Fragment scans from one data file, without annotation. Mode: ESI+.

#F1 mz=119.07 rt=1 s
BEGIN PEAKS
mz:57.81; h:100
mz:58.84; h:90
mz:60.05; h:3
mz:71.90; h:76
mz:72.84; h:9
mz:100.17; h:2
mz:102.06; h:2
END PEAKS

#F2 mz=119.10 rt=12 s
BEGIN PEAKS
mz:57.83; h:100
mz:58.86; h:85
mz:59.96; h:5
mz:71.86; h:21
mz:72.96; h:1
mz:99.94; h:1
END PEAKS

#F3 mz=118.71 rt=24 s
BEGIN PEAKS
mz:57.86; h:100
mz:58.85; h:84
mz:59.92; h:3
mz:71.85; h:44
mz:72.94; h:2
mz:100.10; h:2
END PEAKS

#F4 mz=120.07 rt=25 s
BEGIN PEAKS
mz:57.92; h:20
mz:58.85; h:80
mz:59.84; h:35
mz:71.94; h:4
mz:72.85; h:20
mz:73.81; h:59
mz:100.81; h:2
mz:101.93; h:100
END PEAKS

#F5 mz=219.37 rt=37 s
BEGIN PEAKS
mz:90.03; h:29
mz:101.93; h:17
mz:116.89; h:70
mz:117.91; h:51
mz:119.05; h:32
mz:133.03; h:31
mz:159.07; h:15
mz:160.87; h:30
mz:175.14; h:19
mz:175.98; h:90
mz:199.96; h:40
mz:201.06; h:100
mz:202.04; h:45
mz:210.55; h:13
END PEAKS

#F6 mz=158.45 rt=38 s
BEGIN PEAKS
mz:72.78; h:2
mz:73.91; h:11
mz:74.88; h:3
mz:98.79; h:4
mz:111.92; h:16
mz:112.89; h:27
mz:113.92; h:100
mz:114.99; h:3
mz:130.89; h:1
mz:131.77; h:3
END PEAKS

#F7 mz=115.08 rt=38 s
BEGIN PEAKS
mz:58.80; h:61
mz:69.84; h:100
mz:72.91; h:3
mz:73.99; h:74
mz:75.02; h:6
mz:87.04; h:3
mz:96.93; h:41
mz:97.86; h:3
mz:98.85; h:60
END PEAKS

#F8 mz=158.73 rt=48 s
BEGIN PEAKS
mz:69.85; h:1
mz:72.78; h:2
mz:73.91; h:15
mz:74.95; h:1
mz:98.80; h:6
mz:111.90; h:13
mz:112.92; h:2
mz:113.87; h:100
mz:114.86; h:7
mz:131.84; h:5
mz:140.92; h:1
END PEAKS

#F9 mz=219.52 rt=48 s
BEGIN PEAKS
mz:89.83; h:41
mz:101.74; h:15
mz:116.89; h:88
mz:117.97; h:28
mz:118.90; h:32
mz:132.89; h:49
mz:158.11; h:10
mz:159.02; h:18
mz:160.78; h:18
mz:176.04; h:100
mz:200.07; h:12
mz:200.97; h:55
mz:201.96; h:42
mz:203.05; h:17
END PEAKS

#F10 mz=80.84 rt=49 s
BEGIN PEAKS
mz:60.90; h:18
mz:61.95; h:2
mz:69.85; h:100
mz:78.86; h:55
END PEAKS

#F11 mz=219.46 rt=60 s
BEGIN PEAKS
mz:89.83; h:29
mz:101.84; h:9
mz:116.87; h:71
mz:117.87; h:30
mz:119.04; h:38
mz:132.95; h:14
mz:159.07; h:21
mz:160.95; h:9
mz:173.05; h:13
mz:176.13; h:100
mz:199.97; h:23
mz:201.07; h:48
mz:201.92; h:44
mz:203.02; h:9
END PEAKS

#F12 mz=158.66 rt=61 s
BEGIN PEAKS
mz:72.70; h:3
mz:73.90; h:14
mz:98.78; h:6
mz:99.87; h:1
mz:111.95; h:12
mz:112.98; h:2
mz:113.93; h:100
mz:114.85; h:6
mz:131.84; h:5
END PEAKS

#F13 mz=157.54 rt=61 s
BEGIN PEAKS
mz:70.75; h:2
mz:72.84; h:2
mz:73.90; h:20
mz:74.90; h:10
mz:96.78; h:3
mz:97.80; h:2
mz:98.73; h:6
mz:102.05; h:1
mz:111.89; h:29
mz:112.88; h:71
mz:113.88; h:100
mz:114.88; h:2
mz:130.84; h:4
mz:131.81; h:4
END PEAKS

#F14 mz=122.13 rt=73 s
BEGIN PEAKS
mz:58.92; h:6
mz:74.96; h:8
mz:92.80; h:7
mz:94.02; h:10
mz:94.90; h:6
mz:101.88; h:12
mz:103.04; h:59
mz:103.96; h:7
mz:104.55; h:14
mz:109.58; h:10
mz:110.87; h:9
mz:113.29; h:100
mz:115.32; h:7
mz:122.42; h:9
END PEAKS

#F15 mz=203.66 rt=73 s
BEGIN PEAKS
mz:69.90; h:10
mz:73.86; h:100
mz:99.83; h:21
mz:116.02; h:5
mz:125.04; h:9
mz:125.98; h:12
mz:129.92; h:7
mz:139.95; h:25
mz:142.92; h:29
mz:158.04; h:6
mz:184.98; h:95
mz:186.08; h:49
mz:186.96; h:13
mz:191.97; h:12
END PEAKS

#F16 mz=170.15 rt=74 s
BEGIN PEAKS
mz:69.82; h:3
mz:83.90; h:11
mz:84.88; h:15
mz:95.93; h:5
mz:111.68; h:3
mz:112.85; h:86
mz:113.98; h:4
mz:122.98; h:5
mz:125.00; h:4
mz:127.13; h:7
mz:140.96; h:100
mz:141.71; h:7
mz:150.85; h:54
mz:152.10; h:3
END PEAKS

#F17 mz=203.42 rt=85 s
BEGIN PEAKS
mz:73.84; h:100
mz:99.99; h:18
mz:112.85; h:8
mz:117.95; h:9
mz:124.87; h:8
mz:125.95; h:11
mz:139.89; h:19
mz:142.91; h:50
mz:157.85; h:9
mz:160.03; h:8
mz:184.99; h:85
mz:186.03; h:34
mz:191.76; h:11
mz:194.37; h:14
END PEAKS

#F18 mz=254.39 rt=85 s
BEGIN PEAKS
mz:139.99; h:1
mz:194.08; h:81
mz:195.03; h:100
mz:195.99; h:10
mz:209.02; h:1
mz:211.99; h:5
mz:220.10; h:5
mz:236.03; h:2
mz:237.04; h:81
mz:238.01; h:12
END PEAKS

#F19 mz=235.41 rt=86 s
BEGIN PEAKS
mz:109.93; h:11
mz:117.96; h:100
mz:132.01; h:6
mz:132.83; h:2
mz:137.90; h:3
mz:148.87; h:15
mz:161.99; h:12
mz:165.93; h:23
mz:176.87; h:2
mz:189.95; h:4
mz:191.97; h:7
mz:207.03; h:15
mz:217.00; h:5
mz:218.02; h:2
END PEAKS

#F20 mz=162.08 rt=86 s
BEGIN PEAKS
mz:80.05; h:2
mz:82.79; h:3
mz:94.94; h:23
mz:96.14; h:3
mz:107.11; h:2
mz:108.07; h:4
mz:117.89; h:20
mz:119.07; h:4
mz:133.09; h:6
mz:133.99; h:4
mz:134.95; h:100
mz:135.99; h:16
mz:144.97; h:42
mz:146.03; h:5
END PEAKS

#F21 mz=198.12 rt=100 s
BEGIN PEAKS
mz:71.92; h:5
mz:141.09; h:1
mz:162.99; h:20
mz:169.04; h:26
mz:179.93; h:100
END PEAKS

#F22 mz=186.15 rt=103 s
BEGIN PEAKS
mz:73.89; h:7
mz:104.90; h:28
mz:112.84; h:11
mz:121.89; h:7
mz:130.03; h:25
mz:139.01; h:14
mz:139.84; h:21
mz:140.96; h:14
mz:154.96; h:39
mz:156.99; h:36
mz:157.93; h:21
mz:166.90; h:68
mz:167.94; h:100
mz:168.96; h:96
END PEAKS

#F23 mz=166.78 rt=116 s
BEGIN PEAKS
mz:73.85; h:4
mz:74.84; h:16
mz:120.10; h:100
mz:120.95; h:6
mz:125.82; h:1
mz:130.81; h:1
mz:147.89; h:3
mz:148.88; h:15
END PEAKS

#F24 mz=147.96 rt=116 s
BEGIN PEAKS
mz:56.88; h:8
mz:60.80; h:74
mz:64.86; h:25
mz:74.83; h:64
mz:90.92; h:19
mz:99.76; h:6
mz:100.98; h:8
mz:101.97; h:2
mz:102.85; h:27
mz:114.93; h:2
mz:118.95; h:10
mz:119.90; h:12
mz:120.90; h:100
mz:130.99; h:29
END PEAKS

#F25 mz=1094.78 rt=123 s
BEGIN PEAKS
mz:856.50; h:9
mz:947.87; h:18
mz:964.45; h:18
mz:978.86; h:49
mz:979.48; h:50
mz:1006.01; h:13
mz:1011.55; h:13
mz:1016.82; h:14
mz:1020.77; h:22
mz:1030.59; h:10
mz:1035.22; h:100
mz:1036.00; h:57
mz:1052.69; h:10
mz:1072.59; h:17
END PEAKS

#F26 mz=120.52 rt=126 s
BEGIN PEAKS
mz:57.83; h:5
mz:58.83; h:10
mz:59.90; h:3
mz:71.87; h:2
mz:73.87; h:56
mz:74.89; h:1
mz:92.92; h:1
mz:101.89; h:100
mz:102.89; h:3
END PEAKS

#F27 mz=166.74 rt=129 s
BEGIN PEAKS
mz:73.84; h:7
mz:74.82; h:29
mz:75.85; h:1
mz:120.08; h:100
mz:120.93; h:6
mz:125.82; h:2
mz:130.86; h:2
mz:147.91; h:5
mz:148.92; h:23
mz:149.94; h:1
END PEAKS

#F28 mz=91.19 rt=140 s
BEGIN PEAKS
mz:58.92; h:54
mz:71.82; h:100
mz:73.01; h:20
mz:91.00; h:5
END PEAKS

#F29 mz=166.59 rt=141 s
BEGIN PEAKS
mz:55.91; h:1
mz:73.86; h:12
mz:74.88; h:45
mz:75.80; h:2
mz:99.91; h:1
mz:102.01; h:1
mz:119.91; h:100
mz:120.91; h:8
mz:125.83; h:2
mz:130.86; h:4
mz:147.87; h:9
mz:148.88; h:39
mz:149.93; h:2
END PEAKS

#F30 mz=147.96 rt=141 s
BEGIN PEAKS
mz:56.76; h:8
mz:60.90; h:100
mz:64.73; h:25
mz:68.98; h:4
mz:74.83; h:63
mz:84.90; h:3
mz:90.79; h:25
mz:99.79; h:13
mz:100.99; h:8
mz:103.00; h:34
mz:118.91; h:13
mz:119.89; h:10
mz:120.91; h:96
mz:130.93; h:9
END PEAKS

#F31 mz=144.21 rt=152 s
BEGIN PEAKS
mz:83.90; h:2
mz:96.37; h:1
mz:96.96; h:100
mz:97.88; h:6
mz:100.86; h:28
mz:101.87; h:3
mz:122.38; h:1
mz:124.88; h:5
mz:125.90; h:2
mz:131.34; h:2
mz:134.49; h:16
END PEAKS

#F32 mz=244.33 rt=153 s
BEGIN PEAKS
mz:119.97; h:5
mz:128.97; h:8
mz:146.98; h:18
mz:155.94; h:5
mz:167.86; h:46
mz:179.84; h:6
mz:181.00; h:7
mz:185.03; h:6
mz:200.06; h:7
mz:217.01; h:13
mz:225.05; h:100
mz:226.00; h:51
mz:226.99; h:62
mz:227.98; h:9
END PEAKS

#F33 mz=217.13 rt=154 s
BEGIN PEAKS
mz:69.86; h:100
mz:82.02; h:2
mz:119.97; h:58
mz:125.18; h:2
mz:128.36; h:2
mz:171.94; h:53
mz:172.57; h:1
mz:189.11; h:14
END PEAKS

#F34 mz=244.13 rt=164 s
BEGIN PEAKS
mz:113.86; h:4
mz:128.92; h:5
mz:146.87; h:11
mz:167.87; h:43
mz:168.85; h:3
mz:179.84; h:4
mz:185.08; h:4
mz:199.99; h:4
mz:208.93; h:3
mz:217.08; h:5
mz:225.01; h:100
mz:226.08; h:38
mz:227.00; h:39
mz:228.15; h:3
END PEAKS

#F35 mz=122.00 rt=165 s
BEGIN PEAKS
mz:54.91; h:7
mz:60.67; h:6
mz:72.87; h:8
mz:74.98; h:12
mz:80.80; h:9
mz:93.08; h:8
mz:93.82; h:8
mz:102.02; h:11
mz:102.92; h:66
mz:104.22; h:16
mz:107.66; h:7
mz:108.43; h:8
mz:109.85; h:7
mz:113.45; h:100
END PEAKS

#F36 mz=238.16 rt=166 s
BEGIN PEAKS
mz:111.89; h:1
mz:139.97; h:2
mz:166.14; h:1
mz:194.04; h:100
mz:194.99; h:20
mz:209.03; h:14
mz:210.19; h:1
mz:220.06; h:5
END PEAKS

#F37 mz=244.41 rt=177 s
BEGIN PEAKS
mz:119.94; h:11
mz:128.99; h:9
mz:146.97; h:27
mz:155.88; h:7
mz:167.91; h:38
mz:179.85; h:10
mz:180.98; h:27
mz:185.00; h:12
mz:200.01; h:10
mz:217.05; h:23
mz:224.94; h:100
mz:226.00; h:80
mz:226.99; h:100
mz:228.01; h:11
END PEAKS

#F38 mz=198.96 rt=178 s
BEGIN PEAKS
mz:94.86; h:2
mz:137.97; h:2
mz:144.86; h:1
mz:152.92; h:1
mz:154.04; h:100
mz:155.03; h:9
mz:162.76; h:9
mz:179.96; h:37
mz:180.97; h:12
mz:181.97; h:2
END PEAKS

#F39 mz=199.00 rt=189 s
BEGIN PEAKS
mz:59.88; h:1
mz:94.85; h:2
mz:137.91; h:2
mz:144.86; h:1
mz:154.02; h:100
mz:155.03; h:11
mz:162.82; h:10
mz:179.91; h:42
mz:180.93; h:11
mz:182.02; h:1
END PEAKS

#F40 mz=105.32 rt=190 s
BEGIN PEAKS
mz:58.00; h:5
mz:59.83; h:100
mz:60.85; h:13
mz:83.80; h:9
mz:86.09; h:2
mz:86.90; h:13
mz:87.85; h:14
END PEAKS

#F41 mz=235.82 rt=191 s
BEGIN PEAKS
mz:109.93; h:14
mz:117.96; h:100
mz:118.96; h:5
mz:131.95; h:6
mz:137.85; h:3
mz:148.84; h:18
mz:162.03; h:17
mz:165.94; h:34
mz:166.97; h:3
mz:189.92; h:6
mz:191.92; h:8
mz:207.04; h:20
mz:208.01; h:3
mz:216.94; h:6
END PEAKS

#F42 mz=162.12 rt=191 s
BEGIN PEAKS
mz:55.91; h:7
mz:67.97; h:2
mz:83.01; h:6
mz:94.04; h:1
mz:94.78; h:13
mz:108.19; h:4
mz:117.99; h:17
mz:133.02; h:9
mz:134.02; h:14
mz:135.03; h:100
mz:136.01; h:14
mz:145.06; h:33
mz:145.99; h:2
END PEAKS

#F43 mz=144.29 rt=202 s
BEGIN PEAKS
mz:83.88; h:2
mz:96.89; h:100
mz:97.92; h:7
mz:100.85; h:27
mz:101.96; h:4
mz:122.90; h:1
mz:124.88; h:4
mz:125.86; h:3
mz:128.01; h:3
mz:131.84; h:4
mz:134.47; h:11
mz:135.15; h:1
END PEAKS

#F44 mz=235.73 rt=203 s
BEGIN PEAKS
mz:109.94; h:16
mz:117.96; h:100
mz:118.99; h:4
mz:131.94; h:6
mz:137.90; h:5
mz:148.86; h:15
mz:162.01; h:20
mz:162.97; h:3
mz:165.89; h:37
mz:189.99; h:7
mz:191.96; h:8
mz:207.05; h:23
mz:208.00; h:3
mz:217.02; h:8
END PEAKS

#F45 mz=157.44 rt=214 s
BEGIN PEAKS
mz:70.80; h:2
mz:73.88; h:11
mz:74.90; h:2
mz:96.78; h:4
mz:97.83; h:1
mz:111.95; h:100
mz:112.89; h:12
mz:113.90; h:11
mz:129.86; h:3
END PEAKS

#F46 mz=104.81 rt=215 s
BEGIN PEAKS
mz:57.83; h:7
mz:59.86; h:28
mz:85.85; h:46
mz:86.89; h:100
mz:87.88; h:5
mz:92.38; h:1
END PEAKS

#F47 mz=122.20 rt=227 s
BEGIN PEAKS
mz:74.01; h:7
mz:74.80; h:7
mz:80.92; h:7
mz:92.98; h:3
mz:95.25; h:3
mz:99.30; h:6
mz:102.93; h:60
mz:103.98; h:15
mz:104.93; h:11
mz:109.91; h:16
mz:110.83; h:11
mz:112.33; h:7
mz:113.29; h:100
mz:122.38; h:14
END PEAKS

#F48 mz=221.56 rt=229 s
BEGIN PEAKS
mz:103.90; h:100
mz:116.84; h:9
mz:117.93; h:5
mz:132.94; h:3
mz:161.00; h:3
mz:162.91; h:4
mz:174.95; h:5
mz:176.03; h:12
mz:176.97; h:11
mz:178.05; h:5
mz:200.29; h:4
mz:203.01; h:14
mz:203.90; h:7
mz:211.97; h:4
END PEAKS

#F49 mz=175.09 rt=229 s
BEGIN PEAKS
mz:90.82; h:11
mz:117.03; h:13
mz:129.96; h:100
mz:130.78; h:4
mz:147.80; h:11
mz:155.69; h:2
mz:156.78; h:3
mz:157.32; h:6
mz:158.14; h:25
mz:158.90; h:35
END PEAKS

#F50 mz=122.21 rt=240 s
BEGIN PEAKS
mz:58.72; h:4
mz:59.88; h:4
mz:74.87; h:6
mz:80.84; h:7
mz:90.38; h:3
mz:93.84; h:9
mz:99.90; h:4
mz:102.04; h:7
mz:103.02; h:54
mz:104.26; h:16
mz:104.91; h:11
mz:109.34; h:13
mz:113.35; h:100
mz:122.17; h:20
END PEAKS

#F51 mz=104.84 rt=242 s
BEGIN PEAKS
mz:57.86; h:7
mz:59.86; h:28
mz:85.82; h:41
mz:86.85; h:100
mz:87.83; h:5
mz:92.30; h:1
END PEAKS

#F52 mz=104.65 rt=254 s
BEGIN PEAKS
mz:57.85; h:12
mz:59.86; h:35
mz:60.89; h:2
mz:85.86; h:53
mz:86.90; h:100
mz:87.86; h:4
mz:92.59; h:3
END PEAKS

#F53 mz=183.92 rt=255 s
BEGIN PEAKS
mz:112.02; h:4
mz:124.87; h:5
mz:136.94; h:22
mz:138.01; h:9
mz:140.01; h:5
mz:153.04; h:5
mz:155.03; h:10
mz:155.99; h:6
mz:164.99; h:36
mz:165.96; h:100
mz:167.00; h:9
mz:171.33; h:12
mz:174.39; h:26
mz:175.18; h:15
END PEAKS

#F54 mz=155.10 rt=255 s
BEGIN PEAKS
mz:69.13; h:23
mz:84.03; h:31
mz:85.92; h:23
mz:93.04; h:20
mz:96.74; h:11
mz:98.97; h:13
mz:109.03; h:32
mz:110.01; h:59
mz:110.58; h:31
mz:123.89; h:24
mz:126.93; h:100
mz:136.87; h:73
mz:138.08; h:49
mz:139.01; h:16
END PEAKS

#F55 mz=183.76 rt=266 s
BEGIN PEAKS
mz:108.99; h:4
mz:124.85; h:5
mz:136.94; h:13
mz:137.91; h:7
mz:153.22; h:6
mz:155.00; h:8
mz:160.37; h:6
mz:164.92; h:43
mz:165.94; h:100
mz:167.01; h:6
mz:171.28; h:18
mz:171.94; h:5
mz:173.87; h:6
mz:174.58; h:47
END PEAKS

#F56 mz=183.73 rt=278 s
BEGIN PEAKS
mz:124.81; h:10
mz:136.99; h:17
mz:137.91; h:11
mz:140.03; h:6
mz:154.98; h:8
mz:155.94; h:9
mz:160.38; h:11
mz:162.29; h:8
mz:164.96; h:43
mz:165.93; h:100
mz:166.97; h:9
mz:171.23; h:13
mz:174.37; h:51
mz:174.90; h:8
END PEAKS

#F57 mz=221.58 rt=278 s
BEGIN PEAKS
mz:103.91; h:100
mz:104.96; h:2
mz:116.79; h:6
mz:117.88; h:6
mz:132.89; h:3
mz:133.95; h:3
mz:163.05; h:4
mz:174.99; h:10
mz:176.00; h:3
mz:177.02; h:16
mz:200.33; h:6
mz:202.97; h:24
mz:204.00; h:11
mz:204.99; h:5
END PEAKS

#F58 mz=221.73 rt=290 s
BEGIN PEAKS
mz:103.88; h:100
mz:116.86; h:3
mz:117.93; h:5
mz:133.97; h:5
mz:163.06; h:4
mz:174.97; h:8
mz:176.08; h:4
mz:177.02; h:15
mz:178.01; h:3
mz:200.49; h:8
mz:202.97; h:26
mz:203.94; h:10
mz:205.04; h:3
mz:212.69; h:3
END PEAKS

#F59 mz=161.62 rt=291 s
BEGIN PEAKS
mz:59.88; h:52
mz:83.97; h:10
mz:84.96; h:4
mz:89.87; h:71
mz:101.92; h:14
mz:102.87; h:46
mz:114.94; h:25
mz:117.95; h:6
mz:126.01; h:6
mz:129.93; h:11
mz:132.85; h:92
mz:142.93; h:100
mz:143.99; h:41
mz:151.40; h:12
END PEAKS

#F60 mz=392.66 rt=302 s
BEGIN PEAKS
mz:160.98; h:14
mz:174.94; h:29
mz:230.10; h:20
mz:238.01; h:23
mz:239.07; h:19
mz:245.92; h:19
mz:252.11; h:42
mz:253.09; h:24
mz:295.15; h:46
mz:306.17; h:12
mz:360.31; h:19
mz:375.20; h:16
mz:377.21; h:100
mz:378.26; h:32
END PEAKS

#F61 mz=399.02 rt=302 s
BEGIN PEAKS
mz:136.04; h:3
mz:156.00; h:4
mz:206.93; h:3
mz:250.08; h:100
mz:251.03; h:6
mz:260.98; h:8
mz:264.03; h:5
mz:270.04; h:5
mz:283.07; h:4
mz:284.10; h:4
mz:298.06; h:44
mz:380.19; h:28
mz:381.07; h:18
mz:381.94; h:49
END PEAKS

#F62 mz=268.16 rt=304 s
BEGIN PEAKS
mz:182.92; h:6
mz:198.25; h:4
mz:208.16; h:23
mz:209.02; h:7
mz:222.12; h:6
mz:223.07; h:100
mz:223.96; h:8
mz:225.05; h:9
mz:226.06; h:15
mz:240.03; h:48
mz:240.85; h:46
mz:250.19; h:9
mz:251.02; h:50
mz:252.18; h:6
END PEAKS

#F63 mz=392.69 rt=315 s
BEGIN PEAKS
mz:160.99; h:12
mz:175.00; h:27
mz:230.14; h:18
mz:238.01; h:19
mz:239.04; h:18
mz:245.89; h:25
mz:252.07; h:41
mz:253.05; h:22
mz:295.14; h:45
mz:334.17; h:11
mz:360.23; h:18
mz:375.24; h:20
mz:377.23; h:100
mz:378.23; h:26
END PEAKS

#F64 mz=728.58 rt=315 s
BEGIN PEAKS
mz:319.29; h:41
mz:385.27; h:36
mz:401.29; h:25
mz:409.25; h:52
mz:524.97; h:18
mz:527.37; h:42
mz:581.09; h:19
mz:608.27; h:19
mz:609.39; h:64
mz:610.39; h:31
mz:654.16; h:37
mz:709.28; h:51
mz:710.22; h:100
mz:711.13; h:35
END PEAKS

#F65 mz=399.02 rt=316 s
BEGIN PEAKS
mz:156.05; h:5
mz:206.97; h:8
mz:229.92; h:6
mz:245.86; h:6
mz:250.00; h:100
mz:250.96; h:6
mz:260.96; h:7
mz:269.93; h:9
mz:283.04; h:5
mz:298.07; h:43
mz:313.86; h:8
mz:380.14; h:30
mz:381.14; h:36
mz:381.94; h:92
END PEAKS

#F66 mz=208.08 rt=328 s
BEGIN PEAKS
mz:122.76; h:27
mz:125.00; h:5
mz:137.11; h:8
mz:139.95; h:48
mz:152.95; h:4
mz:162.02; h:5
mz:164.06; h:9
mz:165.93; h:9
mz:179.02; h:8
mz:181.00; h:31
mz:188.92; h:18
mz:189.84; h:100
mz:190.92; h:26
mz:192.00; h:21
END PEAKS

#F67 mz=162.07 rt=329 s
BEGIN PEAKS
mz:59.88; h:100
mz:83.92; h:8
mz:89.85; h:74
mz:101.84; h:20
mz:102.89; h:80
mz:115.03; h:29
mz:117.84; h:8
mz:126.03; h:6
mz:130.04; h:18
mz:132.88; h:80
mz:142.93; h:84
mz:143.90; h:54
mz:144.92; h:6
mz:151.97; h:6
END PEAKS

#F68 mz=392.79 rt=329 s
BEGIN PEAKS
mz:160.96; h:13
mz:175.04; h:28
mz:230.15; h:18
mz:238.07; h:17
mz:239.01; h:17
mz:245.90; h:23
mz:252.03; h:39
mz:253.07; h:19
mz:281.16; h:13
mz:295.18; h:43
mz:360.26; h:14
mz:375.23; h:16
mz:377.20; h:100
mz:378.25; h:27
END PEAKS

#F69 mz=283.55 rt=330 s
BEGIN PEAKS
mz:150.01; h:7
mz:151.89; h:8
mz:153.94; h:9
mz:165.94; h:8
mz:192.27; h:100
mz:192.95; h:41
mz:218.89; h:8
mz:247.17; h:12
mz:264.16; h:6
mz:265.06; h:39
mz:266.15; h:10
mz:273.02; h:17
mz:273.58; h:33
mz:274.11; h:16
END PEAKS

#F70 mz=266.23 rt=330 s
BEGIN PEAKS
mz:120.74; h:12
mz:123.09; h:11
mz:151.99; h:23
mz:168.94; h:7
mz:184.65; h:6
mz:203.15; h:7
mz:210.26; h:7
mz:223.11; h:6
mz:237.09; h:21
mz:238.07; h:12
mz:247.06; h:100
mz:248.01; h:32
mz:248.95; h:22
mz:255.30; h:6
END PEAKS

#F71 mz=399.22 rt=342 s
BEGIN PEAKS
mz:155.90; h:6
mz:206.96; h:10
mz:229.91; h:6
mz:246.01; h:5
mz:250.06; h:100
mz:251.09; h:5
mz:261.05; h:5
mz:269.94; h:9
mz:283.13; h:6
mz:298.09; h:42
mz:380.14; h:39
mz:381.10; h:40
mz:381.97; h:94
mz:382.95; h:7
END PEAKS

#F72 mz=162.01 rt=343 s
BEGIN PEAKS
mz:59.92; h:14
mz:80.99; h:10
mz:93.06; h:6
mz:102.88; h:19
mz:104.86; h:74
mz:114.91; h:20
mz:116.90; h:20
mz:118.97; h:58
mz:119.93; h:7
mz:125.94; h:6
mz:132.92; h:100
mz:134.00; h:14
mz:142.91; h:29
mz:143.92; h:24
END PEAKS

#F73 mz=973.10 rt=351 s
BEGIN PEAKS
mz:711.33; h:10
mz:740.77; h:14
mz:925.74; h:15
mz:927.59; h:27
mz:932.50; h:9
mz:945.28; h:13
mz:949.91; h:16
mz:952.87; h:36
mz:953.40; h:50
mz:954.02; h:82
mz:954.76; h:100
mz:955.58; h:22
mz:956.14; h:28
mz:960.87; h:9
END PEAKS

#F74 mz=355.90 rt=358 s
BEGIN PEAKS
mz:265.03; h:17
mz:267.10; h:16
mz:284.98; h:33
mz:286.95; h:20
mz:288.04; h:18
mz:288.80; h:20
mz:295.08; h:14
mz:296.15; h:24
mz:310.24; h:15
mz:311.05; h:33
mz:325.93; h:20
mz:337.04; h:100
mz:338.10; h:88
mz:339.17; h:22
END PEAKS

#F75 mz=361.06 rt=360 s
BEGIN PEAKS
mz:156.03; h:8
mz:213.90; h:20
mz:217.07; h:11
mz:244.99; h:66
mz:246.15; h:16
mz:270.78; h:9
mz:300.64; h:18
mz:322.66; h:11
mz:324.90; h:100
mz:325.83; h:8
mz:338.45; h:17
mz:342.05; h:20
mz:343.14; h:28
mz:354.50; h:7
END PEAKS

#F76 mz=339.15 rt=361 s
BEGIN PEAKS
mz:149.03; h:4
mz:156.05; h:4
mz:184.09; h:4
mz:198.13; h:5
mz:212.07; h:5
mz:226.21; h:7
mz:240.16; h:7
mz:254.19; h:6
mz:268.26; h:6
mz:282.25; h:4
mz:303.27; h:48
mz:304.23; h:9
mz:321.22; h:100
mz:322.26; h:15
END PEAKS

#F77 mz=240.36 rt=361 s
BEGIN PEAKS
mz:100.17; h:4
mz:109.07; h:8
mz:113.94; h:7
mz:123.12; h:4
mz:128.03; h:6
mz:137.14; h:3
mz:142.10; h:11
mz:156.05; h:3
mz:170.03; h:10
mz:184.20; h:5
mz:205.06; h:78
mz:223.04; h:100
mz:224.00; h:6
mz:224.53; h:6
END PEAKS

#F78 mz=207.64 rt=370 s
BEGIN PEAKS
mz:120.84; h:3
mz:122.78; h:85
mz:123.81; h:2
mz:131.02; h:2
mz:136.96; h:4
mz:139.93; h:23
mz:144.09; h:4
mz:161.98; h:3
mz:178.08; h:2
mz:178.96; h:2
mz:183.68; h:2
mz:188.99; h:14
mz:189.91; h:100
mz:190.91; h:17
END PEAKS

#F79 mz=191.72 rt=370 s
BEGIN PEAKS
mz:61.82; h:29
mz:62.76; h:2
mz:117.93; h:2
mz:122.74; h:45
mz:144.94; h:2
mz:149.83; h:6
mz:162.03; h:4
mz:164.05; h:1
mz:172.99; h:100
mz:173.95; h:71
mz:174.90; h:9
mz:182.94; h:4
END PEAKS

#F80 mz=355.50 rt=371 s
BEGIN PEAKS
mz:147.04; h:12
mz:207.90; h:99
mz:226.00; h:15
mz:239.07; h:17
mz:241.17; h:15
mz:287.08; h:9
mz:292.11; h:9
mz:310.25; h:21
mz:311.18; h:10
mz:312.02; h:16
mz:336.06; h:55
mz:337.01; h:100
mz:338.00; h:73
mz:339.09; h:11
END PEAKS

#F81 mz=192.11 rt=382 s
BEGIN PEAKS
mz:61.84; h:27
mz:62.90; h:2
mz:118.04; h:1
mz:122.78; h:26
mz:124.77; h:2
mz:144.97; h:2
mz:146.78; h:1
mz:150.01; h:3
mz:161.93; h:3
mz:163.97; h:1
mz:172.97; h:100
mz:173.91; h:66
mz:174.88; h:8
mz:182.91; h:2
END PEAKS

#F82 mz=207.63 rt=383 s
BEGIN PEAKS
mz:120.86; h:2
mz:122.74; h:82
mz:136.91; h:2
mz:139.93; h:22
mz:143.84; h:4
mz:150.81; h:2
mz:160.92; h:2
mz:161.93; h:2
mz:179.04; h:2
mz:189.01; h:13
mz:189.89; h:100
mz:190.94; h:13
mz:197.98; h:2
mz:199.19; h:3
END PEAKS

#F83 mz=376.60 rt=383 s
BEGIN PEAKS
mz:118.08; h:4
mz:139.90; h:5
mz:156.09; h:9
mz:229.85; h:100
mz:244.99; h:7
mz:258.83; h:3
mz:261.15; h:4
mz:292.09; h:4
mz:307.88; h:4
mz:330.12; h:4
mz:332.10; h:7
mz:357.04; h:12
mz:358.10; h:12
mz:359.13; h:11
END PEAKS

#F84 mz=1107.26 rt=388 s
BEGIN PEAKS
mz:901.00; h:10
mz:992.00; h:13
mz:1032.47; h:10
mz:1033.61; h:20
mz:1040.18; h:10
mz:1047.39; h:23
mz:1048.49; h:9
mz:1058.65; h:16
mz:1073.51; h:100
mz:1074.24; h:70
mz:1075.03; h:41
mz:1076.04; h:36
mz:1088.37; h:12
mz:1090.14; h:12
END PEAKS

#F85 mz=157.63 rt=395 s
BEGIN PEAKS
mz:69.89; h:2
mz:70.93; h:2
mz:72.82; h:2
mz:73.89; h:17
mz:74.88; h:8
mz:96.80; h:3
mz:97.86; h:2
mz:98.77; h:6
mz:111.84; h:35
mz:112.88; h:70
mz:113.87; h:100
mz:114.92; h:2
mz:130.83; h:4
mz:131.90; h:5
END PEAKS

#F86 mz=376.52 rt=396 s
BEGIN PEAKS
mz:117.87; h:6
mz:155.87; h:6
mz:227.91; h:5
mz:229.87; h:100
mz:245.10; h:5
mz:258.14; h:6
mz:260.17; h:6
mz:261.09; h:12
mz:308.05; h:6
mz:329.91; h:4
mz:332.12; h:5
mz:357.14; h:13
mz:358.05; h:22
mz:359.11; h:9
END PEAKS

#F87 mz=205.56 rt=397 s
BEGIN PEAKS
mz:75.87; h:37
mz:129.90; h:22
mz:130.99; h:1
mz:158.95; h:2
mz:160.04; h:1
mz:175.09; h:1
mz:186.98; h:73
mz:188.00; h:100
mz:188.95; h:6
END PEAKS

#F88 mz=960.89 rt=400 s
BEGIN PEAKS
mz:474.06; h:49
mz:701.11; h:65
mz:814.12; h:37
mz:875.93; h:47
mz:876.97; h:40
mz:886.08; h:80
mz:900.18; h:30
mz:913.84; h:36
mz:917.14; h:30
mz:941.44; h:77
mz:942.09; h:48
mz:942.71; h:96
mz:943.26; h:100
mz:943.84; h:53
END PEAKS

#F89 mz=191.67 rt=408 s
BEGIN PEAKS
mz:61.79; h:28
mz:62.82; h:1
mz:117.94; h:2
mz:122.72; h:31
mz:145.06; h:2
mz:149.80; h:4
mz:161.96; h:2
mz:164.22; h:1
mz:173.00; h:100
mz:173.89; h:60
mz:174.90; h:7
mz:183.01; h:3
END PEAKS

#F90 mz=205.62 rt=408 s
BEGIN PEAKS
mz:75.81; h:31
mz:129.95; h:16
mz:158.91; h:3
mz:174.96; h:1
mz:187.02; h:58
mz:187.98; h:100
mz:188.99; h:7
END PEAKS

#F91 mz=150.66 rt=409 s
BEGIN PEAKS
mz:80.85; h:2
mz:101.87; h:2
mz:103.91; h:30
mz:109.82; h:6
mz:123.06; h:1
mz:127.81; h:3
mz:129.89; h:3
mz:131.94; h:14
mz:132.89; h:100
mz:133.88; h:3
END PEAKS

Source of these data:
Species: Streptomyces coelicolor
MS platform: LTQ FT
Preparation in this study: nanoDESI-MS directly from colonies on agar; polar and non-polar extraction solvents; LTQ FT instrument.
Run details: treatment: HYM signaling metabolite; method: nanoDESI-MS polar; time: day 3; material: colony on agar
Title: Streptomyces coelicolor vs. bacterial signaling molecules
